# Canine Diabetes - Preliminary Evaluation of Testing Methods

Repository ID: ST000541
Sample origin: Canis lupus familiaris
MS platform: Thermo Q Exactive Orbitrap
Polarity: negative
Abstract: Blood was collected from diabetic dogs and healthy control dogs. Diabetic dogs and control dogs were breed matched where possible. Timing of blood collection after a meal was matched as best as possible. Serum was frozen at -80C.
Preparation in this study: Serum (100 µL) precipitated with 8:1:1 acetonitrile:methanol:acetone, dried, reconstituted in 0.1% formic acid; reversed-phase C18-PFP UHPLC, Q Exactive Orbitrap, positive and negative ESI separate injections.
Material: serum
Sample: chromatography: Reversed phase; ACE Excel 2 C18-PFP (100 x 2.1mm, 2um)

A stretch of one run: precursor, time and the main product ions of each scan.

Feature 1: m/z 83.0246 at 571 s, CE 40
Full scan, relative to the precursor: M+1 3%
>15%: m/z 83.0247
<15%: m/z 68.0010

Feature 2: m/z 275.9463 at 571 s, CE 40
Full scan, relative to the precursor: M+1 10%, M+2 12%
>15%: m/z 180.9667,195.9898
<15%: m/z 275.9467

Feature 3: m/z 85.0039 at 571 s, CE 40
>15%: m/z 85.0039
<15%: m/z 57.9927,79.9339

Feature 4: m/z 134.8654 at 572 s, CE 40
>15%: m/z 134.8657
<15%: m/z 69.5566,78.8992,90.4350,112.3256

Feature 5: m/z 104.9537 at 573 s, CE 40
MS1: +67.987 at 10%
>15%: m/z 53.1214,57.3112,68.1594,76.9589,82.8081,85.6719

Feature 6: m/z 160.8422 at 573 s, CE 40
>15%: m/z 160.8423
<15%: m/z 73.0292,104.9866,131.9853,132.9813,133.1646

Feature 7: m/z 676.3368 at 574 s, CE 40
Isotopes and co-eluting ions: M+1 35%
>15%: m/z 56.8199,77.7570,84.4491,182.4252,206.6263,250.4419,676.3322

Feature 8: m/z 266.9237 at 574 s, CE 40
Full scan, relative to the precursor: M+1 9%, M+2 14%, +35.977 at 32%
>15%: m/z 119.0503,171.9433
<15%: m/z 84.9621,186.9665

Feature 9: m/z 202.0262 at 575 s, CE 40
>15%: m/z 79.9569,121.0659,122.0693
<15%: m/z 106.0424,119.0507,199.1253,202.0267

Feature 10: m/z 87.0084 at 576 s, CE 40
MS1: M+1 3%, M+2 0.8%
>15%: m/z 87.0081
<15%: m/z 62.2622,62.7879,63.6186,68.8373,75.4707,77.6004,83.2251,83.6923

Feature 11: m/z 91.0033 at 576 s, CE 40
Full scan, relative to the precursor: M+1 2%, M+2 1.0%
>15%: m/z 62.5784,63.4907,81.0074

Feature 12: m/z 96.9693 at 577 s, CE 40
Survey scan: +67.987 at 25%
>15%: m/z 78.9585,96.9691

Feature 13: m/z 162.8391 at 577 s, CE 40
>15%: m/z 118.9930,162.8391
<15%: m/z 58.9191,59.0768,94.9806,101.1199,119.0504,136.0520,159.7987

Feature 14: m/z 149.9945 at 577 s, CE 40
>15%: m/z 59.4967,61.7084,70.0894,72.8095,83.0675,106.0661,135.4602

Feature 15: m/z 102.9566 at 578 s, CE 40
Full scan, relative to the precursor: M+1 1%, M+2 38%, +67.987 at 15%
>15%: m/z 59.0131,74.9615
<15%: m/z 58.9586,61.9877

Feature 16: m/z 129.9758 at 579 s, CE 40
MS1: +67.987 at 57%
>15%: m/z 61.9877
<15%: m/z 58.7981,61.6058,99.9880,101.6294,113.6364,124.4404

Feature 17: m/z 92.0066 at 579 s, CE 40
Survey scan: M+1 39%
>15%: m/z 65.0139
<15%: m/z 62.0327

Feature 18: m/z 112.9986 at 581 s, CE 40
>15%: m/z 68.9952
<15%: m/z 84.9905

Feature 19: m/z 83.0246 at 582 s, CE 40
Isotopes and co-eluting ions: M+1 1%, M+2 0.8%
>15%: m/z 83.0247
<15%: m/z 66.9583,68.0011

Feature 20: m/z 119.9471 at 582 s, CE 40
>15%: m/z 61.9877
<15%: m/z 70.8935,109.9215

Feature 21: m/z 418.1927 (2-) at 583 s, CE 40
>15%: m/z 82.3611,103.8832,110.4733,113.0243,131.1189,164.6920,202.2055,209.3261,244.4904,390.4688

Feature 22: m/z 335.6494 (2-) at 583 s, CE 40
>15%: m/z 57.1560,57.4316,75.0084,79.9752,80.1261,102.2187,149.0245,255.0670,335.6534,496.2703,551.5538

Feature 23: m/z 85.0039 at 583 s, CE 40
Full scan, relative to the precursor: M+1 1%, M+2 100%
>15%: m/z 85.0039
<15%: m/z 57.9926,81.0643

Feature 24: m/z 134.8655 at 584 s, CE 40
>15%: m/z 134.8656
<15%: m/z 91.0304,105.0678

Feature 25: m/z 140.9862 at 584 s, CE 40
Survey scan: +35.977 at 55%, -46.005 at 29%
>15%: m/z 61.3284,82.8187,82.9379,97.0597

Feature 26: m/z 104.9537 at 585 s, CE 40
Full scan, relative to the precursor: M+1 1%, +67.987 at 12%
>15%: m/z 72.5287,96.1804

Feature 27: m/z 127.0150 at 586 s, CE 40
>15%: m/z 82.9458

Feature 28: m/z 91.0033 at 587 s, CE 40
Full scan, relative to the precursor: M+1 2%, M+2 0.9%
>15%: m/z 53.7939,59.4240,62.6959,65.0140,65.6738,66.8115

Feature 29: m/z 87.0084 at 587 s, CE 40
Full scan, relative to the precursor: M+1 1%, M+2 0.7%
>15%: m/z 87.0082

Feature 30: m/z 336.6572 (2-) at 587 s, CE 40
>15%: m/z 54.3209,67.8309,69.8572,73.5962,75.0080,79.9571,115.5198,264.1638,296.8289,593.4429,669.9003
